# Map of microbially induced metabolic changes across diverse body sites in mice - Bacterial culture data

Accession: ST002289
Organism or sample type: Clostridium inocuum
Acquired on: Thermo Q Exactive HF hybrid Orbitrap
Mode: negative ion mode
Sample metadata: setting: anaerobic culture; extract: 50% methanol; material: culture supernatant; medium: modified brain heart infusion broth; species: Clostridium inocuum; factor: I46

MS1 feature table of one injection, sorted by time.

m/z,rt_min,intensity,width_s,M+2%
111.041,1.06,1.3e4,10,-
155.873,1.07,4.7e4,12,-
100.914,1.07,2.6e4,20,-
115.897,1.07,2.2e4,5,-
172.946,1.07,1.7e4,8,-
110.998,1.07,1.4e4,11,-
247.808,1.07,1.3e4,17,-
188.985,1.07,1.1e4,7,-
118.004,1.08,3.9e4,4,-
157.871,1.08,1.7e4,6,-
136.862,1.09,2.5e4,15,-
146.927,1.09,2.0e4,27,-
215.972,1.09,1.8e4,8,-
359.032,1.09,1.6e4,5,-
97.029,1.09,1.4e4,9,-
179.055,1.11,1.0e5,9,-
115.040,1.11,3.3e4,8,-
290.175,1.11,1.3e4,9,-
254.063,1.11,1.1e4,13,-
259.107,1.11,1.1e4,7,-
142.087,1.12,9.9e4,13,-
186.113,1.12,6.9e4,11,-
428.184,1.12,5.4e4,14,6
100.952,1.12,2.4e4,14,-
112.017,1.12,1.4e4,11,-
90.009,1.13,5.8e4,4,-
73.029,1.13,2.1e4,8,-
133.050,1.13,1.8e4,9,-
115.897,1.14,2.0e4,8,-
84.009,1.16,2.6e4,8,-
246.116,1.16,1.9e4,8,-
87.045,1.16,1.6e4,14,-
102.985,1.17,2.2e4,5,-
257.113,1.17,1.8e4,10,-
157.872,1.18,1.1e4,11,-
94.004,1.19,5.9e4,12,-
100.952,1.19,2.1e4,13,-
161.045,1.21,4.1e4,13,-
100.926,1.21,2.2e4,12,-
131.034,1.22,7.5e4,10,-
143.034,1.22,4.8e4,7,-
269.044,1.22,1.1e4,5,-
262.143,1.26,3.9e4,8,-
84.009,1.27,3.0e4,6,-
100.926,1.27,2.1e4,3,-
144.996,1.30,1.5e4,7,-
111.008,1.30,1.5e4,5,-
244.920,1.30,1.3e4,7,-
329.809,1.30,1.1e4,19,-
212.038,1.31,1.4e4,8,-
202.907,1.32,1.7e4,16,-
84.009,1.33,3.5e4,4,-
111.045,1.33,1.3e4,8,-
186.022,1.35,8.9e4,6,4
142.032,1.35,8.2e4,6,4
328.808,1.35,4.4e4,22,-
108.045,1.35,1.7e4,6,-
212.936,1.35,1.5e4,18,-
219.088,1.35,1.2e4,3,-
219.088,1.42,2.9e4,11,-
195.811,1.42,1.4e4,20,-
295.735,1.42,1.1e4,19,-
241.028,1.44,1.1e4,12,-
100.914,1.45,1.9e4,11,-
100.926,1.45,1.8e4,3,-
139.944,1.45,1.3e4,23,-
257.970,1.47,1.8e4,7,-
146.927,1.49,3.9e4,3,-
132.900,1.49,1.9e4,40,-
137.891,1.49,1.2e4,26,-
185.962,1.50,1.9e4,9,-
247.962,1.50,1.9e4,6,-
151.947,1.50,1.6e4,5,-
100.926,1.50,1.6e4,3,-
226.032,1.50,1.4e4,8,-
142.033,1.51,6.1e4,5,-
281.123,1.51,5.3e4,16,-
115.943,1.51,4.0e4,5,-
115.897,1.51,3.6e4,11,-
172.061,1.51,3.1e4,12,-
245.982,1.51,1.9e4,9,-
184.006,1.51,1.6e4,6,-
98.949,1.51,1.6e4,7,-
220.080,1.51,1.2e4,12,-
271.094,1.51,1.2e4,5,-
100.940,1.51,1.1e4,7,-
319.128,1.51,1.1e4,6,-
100.952,1.52,8.8e4,2,-
100.914,1.52,8.7e4,7,-
142.087,1.52,3.6e4,8,-
129.055,1.52,2.7e4,9,-
86.061,1.52,1.6e4,6,-
215.053,1.52,1.6e4,5,-
128.071,1.52,1.6e4,13,-
230.102,1.52,1.4e4,6,-
175.097,1.52,1.2e4,7,-
112.040,1.52,1.1e4,9,-
154.050,1.53,8.8e4,7,-
238.107,1.53,8.5e4,5,-
107.050,1.53,6.9e4,6,-
